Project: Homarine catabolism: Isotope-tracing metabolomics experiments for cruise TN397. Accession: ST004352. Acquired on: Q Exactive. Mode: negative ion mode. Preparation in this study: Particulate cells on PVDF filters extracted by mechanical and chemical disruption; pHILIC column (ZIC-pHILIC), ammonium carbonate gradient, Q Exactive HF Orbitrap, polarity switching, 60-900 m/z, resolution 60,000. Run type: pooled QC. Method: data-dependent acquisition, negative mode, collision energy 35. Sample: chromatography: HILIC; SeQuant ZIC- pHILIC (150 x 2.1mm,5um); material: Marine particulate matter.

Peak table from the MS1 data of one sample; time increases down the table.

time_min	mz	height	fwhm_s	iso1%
1.26	61.0010	2.9e5	2	-
1.26	351.0452	2.0e5	6	-
1.26	273.1862	1.1e5	7	-
1.27	96.9094	1.1e5	3	-
1.28	96.9412	1.3e5	11	-
1.29	301.0483	1.9e5	5	-
1.29	315.0641	1.4e5	6	-
1.29	287.0326	1.1e5	5	-
1.29	88.0029	1.1e5	43	-
1.29	225.1859	2.0e5	7	-
1.30	223.1702	9.4e4	7	-
1.30	247.1704	4.7e5	8	19
1.30	293.1761	4.3e5	8	-
1.30	237.0355	2.4e5	5	-
1.30	317.2125	1.4e5	9	-
1.30	239.1288	1.3e5	5	-
1.30	269.2125	1.0e5	8	-
1.31	61.0174	5.8e5	1	-
1.31	96.9087	2.8e5	1	-
1.31	97.0101	2.1e5	2	-
1.31	291.1969	1.9e5	6	-
1.31	227.2015	1.2e5	10	-
1.31	97.0085	2.4e5	2	-
1.31	289.1813	2.2e5	6	20
1.31	309.1712	1.2e5	7	19
1.34	200.1732	2.6e5	7	-
1.34	333.2075	2.1e5	9	-
1.35	185.1541	3.7e5	7	12
1.35	263.1654	1.4e5	6	-
1.35	97.2061	9.8e4	6	-
1.35	377.2336	9.2e4	8	-
1.36	179.0707	1.8e5	4	-
1.37	61.0173	5.2e5	1	-
1.37	210.0979	9.6e4	4	-
1.38	162.9816	6.2e5	4	-
1.38	349.2023	1.1e5	10	-
1.38	224.0230	9.6e4	4	-
1.38	183.1385	9.4e4	6	-
1.39	118.9915	2.5e5	4	-
1.39	187.1334	1.1e5	5	-
